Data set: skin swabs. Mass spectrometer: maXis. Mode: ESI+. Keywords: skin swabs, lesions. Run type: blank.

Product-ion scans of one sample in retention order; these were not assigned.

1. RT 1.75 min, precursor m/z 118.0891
strong (>30%): 118.088
medium (5-30%): 110.960

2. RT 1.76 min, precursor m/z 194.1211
strong (>30%): 194.121
medium (5-30%): 108.041 132.894 136.073 175.974

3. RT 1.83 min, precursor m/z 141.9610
strong (>30%): 97.970 141.960
medium (5-30%): 89.956 109.899 131.971

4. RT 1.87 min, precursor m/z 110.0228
strong (>30%): 87.007 89.507 98.511 110.021
medium (5-30%): 90.009

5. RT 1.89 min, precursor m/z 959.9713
strong (>30%): 412.678 429.919 440.985 515.874 638.976 778.390 833.612 886.870 957.992
medium (5-30%): 156.898 372.748 417.968 652.150

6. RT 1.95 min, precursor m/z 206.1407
strong (>30%): 170.116 188.103 188.135
medium (5-30%): 109.984

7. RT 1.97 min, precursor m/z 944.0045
strong (>30%): 579.803 622.019 798.386 863.867
medium (5-30%): 719.615 911.450

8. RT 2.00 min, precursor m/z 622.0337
strong (>30%): 622.029
medium (5-30%): 540.002
weak (<5%): 227.926 228.911 231.914 267.941 269.933 287.940 331.950 333.951 338.939 393.990 413.981 434.983 455.998 475.997 477.980 558.007

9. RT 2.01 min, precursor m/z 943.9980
strong (>30%): 944.000
medium (5-30%): 119.024 183.985 310.801 411.754 457.963 466.742 546.999 572.792 756.479 780.266 789.611 872.623 898.032
weak (<5%): 894.976

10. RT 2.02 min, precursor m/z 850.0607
strong (>30%): 808.013 809.000
medium (5-30%): 233.089 355.002 379.028 423.822 436.920 451.885 472.933 497.341 583.954 592.040 675.956 677.966 738.740 766.027 808.167 809.980

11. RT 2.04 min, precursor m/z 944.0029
strong (>30%): 622.035 943.997
medium (5-30%): 80.946 245.083 286.275 519.882 544.824 610.603 722.942 774.574 791.121 846.508 928.794

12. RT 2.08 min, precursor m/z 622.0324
strong (>30%): 622.030
medium (5-30%): 274.931 311.942 331.948 455.998 477.988 539.997 558.002
weak (<5%): 227.921 245.935 247.928 248.916 268.945 269.937 290.926 329.949 391.985 413.980

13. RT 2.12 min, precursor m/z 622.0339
strong (>30%): 622.034
medium (5-30%): 540.000
weak (<5%): 209.909 223.938 227.927 228.911 248.921 248.986 267.947 268.981 269.936 349.965 373.961 393.964 455.984 477.984 489.810 558.026

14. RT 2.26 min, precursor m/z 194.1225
strong (>30%): 89.062 179.079 186.934

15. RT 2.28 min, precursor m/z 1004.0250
strong (>30%): 943.980
medium (5-30%): 219.986 260.181 653.571 701.301 736.580 776.613 802.535 834.707 841.157 853.684 878.544 917.799 924.754 945.047 985.036 990.031 991.848

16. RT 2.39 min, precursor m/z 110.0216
strong (>30%): 89.509 98.510
medium (5-30%): 98.748
weak (<5%): 101.907

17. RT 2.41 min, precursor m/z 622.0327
strong (>30%): 227.922 329.954 331.951 393.977 456.007 475.982 477.985 478.001 493.999 540.006
medium (5-30%): 243.934 245.934 254.945 268.946 270.929 288.938 395.948 455.976

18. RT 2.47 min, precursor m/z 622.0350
strong (>30%): 247.927 455.985 539.915 540.003 558.059
medium (5-30%): 191.930 228.118 246.939 267.938 274.926 311.954 331.908 393.958 398.925 415.976 475.988 557.985 600.597

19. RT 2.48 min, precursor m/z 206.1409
strong (>30%): 206.142
medium (5-30%): 102.056 114.972 145.930 170.111 171.126 176.978 188.127

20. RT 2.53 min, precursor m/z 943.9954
strong (>30%): 943.987
medium (5-30%): 300.875 303.805 647.369 720.903 737.352 738.799 770.775 843.817 871.764 880.198
weak (<5%): 549.765 838.929

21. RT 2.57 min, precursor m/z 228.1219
strong (>30%): 228.119
medium (5-30%): 124.967 145.935 163.935 181.023 181.951 186.960 189.996 205.904

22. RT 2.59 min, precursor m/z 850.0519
strong (>30%): 807.985
medium (5-30%): 228.121 267.013 318.916 359.116 420.958 451.937 461.987 465.036 479.927 518.895 538.729 541.987 543.952 656.693 675.975 738.948 808.986

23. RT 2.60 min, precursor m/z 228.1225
strong (>30%): 228.120
medium (5-30%): 80.950 145.940 163.953 166.962 182.123 186.947 204.967 211.080

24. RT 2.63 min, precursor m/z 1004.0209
strong (>30%): 943.988
medium (5-30%): 425.246 452.122 502.036 529.830 578.075 633.771 718.963 743.828 756.375 762.867 837.962 890.654 944.057 944.971 945.950 970.391 1002.113

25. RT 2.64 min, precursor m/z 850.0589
strong (>30%): 543.949 808.001 809.014 850.050
medium (5-30%): 185.947 193.123 242.900 371.972 431.943 549.866 623.064 644.009 721.928 772.643 786.516 809.993 811.781 827.674

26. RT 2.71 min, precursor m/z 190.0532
strong (>30%): 139.985 144.039 147.969 167.979 172.036 190.052
medium (5-30%): 82.027 149.935 168.056

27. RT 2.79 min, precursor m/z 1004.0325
strong (>30%): 943.989
medium (5-30%): 228.120 284.940 400.186 415.126 535.802 536.603 574.811 614.035 685.566 738.115 768.565 813.042 824.639 842.464 891.332 945.032 945.242

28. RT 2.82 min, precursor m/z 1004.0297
strong (>30%): 943.993 944.974
medium (5-30%): 213.125 347.955 409.264 433.245 472.931 505.313 571.764 573.317 665.751 790.097 872.528 894.424 927.189 943.892 945.904

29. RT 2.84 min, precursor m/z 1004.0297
strong (>30%): 943.993
medium (5-30%): 228.128 391.880 402.742 462.987 586.664 695.601 758.898 851.767 875.416 910.666 921.188 944.123 944.972 945.017 957.971 958.119 970.870

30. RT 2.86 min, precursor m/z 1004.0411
strong (>30%): 331.222 943.975 944.998
medium (5-30%): 309.180 325.727 403.858 518.751 534.905 653.979 662.560 668.876 675.720 696.690 881.723 883.664 891.808 944.952 963.364

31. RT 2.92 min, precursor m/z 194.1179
strong (>30%): 194.117
medium (5-30%): 135.031 135.042
weak (<5%): 151.329

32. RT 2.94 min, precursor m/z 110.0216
strong (>30%): 98.510
medium (5-30%): 87.002 89.008 89.509 89.528 100.330

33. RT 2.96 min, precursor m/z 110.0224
strong (>30%): 87.005 98.017 99.006 99.947 110.019

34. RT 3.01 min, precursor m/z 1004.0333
strong (>30%): 943.988 944.985
medium (5-30%): 229.128 404.830 414.762 476.278 514.091 514.979 568.990 598.507 622.019 656.540 673.943 684.593 790.740 799.082 916.369 944.131

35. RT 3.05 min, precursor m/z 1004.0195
strong (>30%): 204.089 570.786 794.416 943.988 944.974
medium (5-30%): 212.026 228.128 419.088 541.074 593.335 631.860 714.956 737.073 769.622 865.969 908.064 945.023 961.989

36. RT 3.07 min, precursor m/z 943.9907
strong (>30%): 940.722 943.980
medium (5-30%): 173.128 313.032 326.967 338.024 338.160 382.842 384.232 479.953 544.799 548.714 583.284 625.963 659.313 700.898 821.629 931.397

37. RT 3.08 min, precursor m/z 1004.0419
strong (>30%): 297.976 944.003
medium (5-30%): 179.169 179.902 409.031 511.473 577.620 659.788 744.870 746.064 788.733 857.610 882.409 909.716 922.005 944.841 944.993 964.874

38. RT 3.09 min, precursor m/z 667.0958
strong (>30%): 622.018
medium (5-30%): 228.115 268.985 352.951 353.959 393.956 476.812 477.992 539.991 623.003 623.048 624.006
weak (<5%): 183.125 333.971 351.964 389.954 558.013 564.913

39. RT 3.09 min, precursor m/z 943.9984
strong (>30%): 157.138 200.074 228.079 296.179 364.738 370.138 379.002 500.201 575.899 593.187 620.694 742.445 769.346 846.902 849.928 873.640 907.824 942.168

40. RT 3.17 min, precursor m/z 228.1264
strong (>30%): 145.936 153.127 160.985 167.150 184.203 186.952 186.978 204.977 209.976
medium (5-30%): 133.930

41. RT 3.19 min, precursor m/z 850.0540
strong (>30%): 808.010 850.050
medium (5-30%): 228.127 232.915 258.874 317.948 388.985 431.958 543.991 565.044 655.971 675.934 675.974 724.255 741.892 771.950 794.828 809.053

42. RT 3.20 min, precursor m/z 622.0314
strong (>30%): 622.026
medium (5-30%): 393.983 540.004
weak (<5%): 212.910 227.924 245.933 267.939 274.935 289.942 290.002 290.915 311.954 331.944 337.950 455.984 456.985 476.007 477.978

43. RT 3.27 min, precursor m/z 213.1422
strong (>30%): 213.138
medium (5-30%): 99.986 125.991 146.120 172.949 184.128
weak (<5%): 158.055

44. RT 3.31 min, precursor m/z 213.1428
strong (>30%): 143.995 155.493 195.127
medium (5-30%): 91.172 142.312

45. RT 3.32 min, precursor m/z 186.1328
strong (>30%): 127.100 130.954 145.104 145.932 159.975 163.117 186.131
medium (5-30%): 114.973 115.950 126.954 127.082 128.090 146.102 163.937 181.952

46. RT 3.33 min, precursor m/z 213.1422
strong (>30%): 213.145
medium (5-30%): 139.099 149.937 170.956 195.099 195.130 195.834 198.110
weak (<5%): 178.150

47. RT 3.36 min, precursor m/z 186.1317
strong (>30%): 145.104 163.115 186.132
medium (5-30%): 75.028 95.015 99.059 102.037 114.965 118.941 127.972 143.088 145.942 145.959 146.112 163.031 164.114 169.997 181.120

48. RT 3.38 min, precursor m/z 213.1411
strong (>30%): 213.143
medium (5-30%): 84.957 117.957 131.929 132.890 169.017 172.960 172.979 195.136 195.992 197.109
weak (<5%): 154.164

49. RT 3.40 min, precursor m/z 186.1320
strong (>30%): 145.102 163.115 163.938 164.117 168.100 186.130
medium (5-30%): 125.078 127.084 169.982 179.981 181.125 182.128
weak (<5%): 183.875

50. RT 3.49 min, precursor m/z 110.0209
strong (>30%): 98.015 99.012
medium (5-30%): 99.082

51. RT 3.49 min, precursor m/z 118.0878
strong (>30%): 118.087
medium (5-30%): 111.554

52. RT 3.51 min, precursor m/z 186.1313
strong (>30%): 127.093 145.099 163.114 186.132
medium (5-30%): 103.107 144.941 145.085 145.924 145.962 161.970 181.947
weak (<5%): 181.105

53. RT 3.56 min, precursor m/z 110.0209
strong (>30%): 98.513 110.021
medium (5-30%): 90.120 99.514

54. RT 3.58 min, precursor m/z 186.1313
strong (>30%): 99.062 115.062 126.972 145.103 163.114 186.132
medium (5-30%): 89.041 127.037 127.089 129.051 164.121

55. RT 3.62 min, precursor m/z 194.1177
strong (>30%): 194.119
medium (5-30%): 175.022

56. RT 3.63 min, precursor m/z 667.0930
strong (>30%): 622.029
medium (5-30%): 248.912 269.937 415.958 540.010 623.028 624.035
weak (<5%): 181.098 206.132 228.117 229.918 351.964 439.189 621.969 623.907

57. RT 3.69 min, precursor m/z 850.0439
strong (>30%): 808.006
medium (5-30%): 175.091 228.140 229.124 360.730 406.878 422.681 503.245 510.334 526.621 559.885 630.684 635.275 675.972 693.273 719.362 728.714 769.902

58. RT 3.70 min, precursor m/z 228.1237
strong (>30%): 228.123
medium (5-30%): 112.048 132.893 185.981 186.955 186.982 223.087
weak (<5%): 81.886 215.927

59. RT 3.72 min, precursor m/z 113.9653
strong (>30%): 113.963
medium (5-30%): 99.634

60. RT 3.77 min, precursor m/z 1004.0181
strong (>30%): 944.006
medium (5-30%): 110.072 140.072 228.129 333.990 344.189 590.904 610.359 740.388 765.736 788.496 806.962 848.390 944.997 945.129 949.289 985.016 1001.603

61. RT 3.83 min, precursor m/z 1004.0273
strong (>30%): 943.996
medium (5-30%): 168.104 169.122 236.044 244.169 346.187 389.124 428.048 444.853 587.037 588.250 612.000 613.322 622.237 729.881 787.558 943.909 945.012

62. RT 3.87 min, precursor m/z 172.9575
strong (>30%): 131.931 132.010 171.014
medium (5-30%): 90.898 132.932 155.065
weak (<5%): 145.038

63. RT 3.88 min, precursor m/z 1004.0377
strong (>30%): 670.413 768.830 928.865 943.973 944.010 945.018 964.037 979.246 1000.820
medium (5-30%): 229.054 282.136 310.209 344.190 428.689 585.842 750.512 892.601 994.184

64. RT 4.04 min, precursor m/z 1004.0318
strong (>30%): 438.758 532.849 792.421 927.986 943.978 944.027 944.975 945.019 972.526 979.554 999.816
medium (5-30%): 84.913 191.079 228.110 299.189 311.215 900.457 964.987

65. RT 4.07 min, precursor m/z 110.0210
strong (>30%): 110.020
medium (5-30%): 90.008 99.016 99.951

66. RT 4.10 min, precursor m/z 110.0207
strong (>30%): 87.004 98.012 110.023

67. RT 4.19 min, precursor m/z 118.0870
strong (>30%): 118.087
weak (<5%): 103.986

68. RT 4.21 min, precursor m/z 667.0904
strong (>30%): 622.043
medium (5-30%): 188.954 251.946 289.944 292.937 310.992 334.937 413.999 415.998 459.791 476.993 500.591 520.834 545.846 558.026 622.119 622.980 623.043

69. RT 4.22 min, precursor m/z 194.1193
strong (>30%): 100.002 108.965 171.996

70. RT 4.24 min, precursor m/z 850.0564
strong (>30%): 678.128 808.000
medium (5-30%): 154.991 227.180 228.118 245.151 317.943 319.933 388.985 442.021 484.814 522.569 528.022 608.200 675.304 675.982 808.994 830.484

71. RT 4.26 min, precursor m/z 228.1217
strong (>30%): 228.124
medium (5-30%): 105.937 118.942 163.936 186.960 190.946

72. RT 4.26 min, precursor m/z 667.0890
strong (>30%): 622.027
medium (5-30%): 184.075 286.982 291.958 321.027 331.942 333.976 351.006 372.950 374.080 393.313 477.991 503.715 559.016 591.877 596.003 623.058 655.732

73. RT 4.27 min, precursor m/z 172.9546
strong (>30%): 131.930
medium (5-30%): 90.899 128.951 149.948 172.956

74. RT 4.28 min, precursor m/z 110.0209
strong (>30%): 99.015 110.020
medium (5-30%): 78.000 89.007
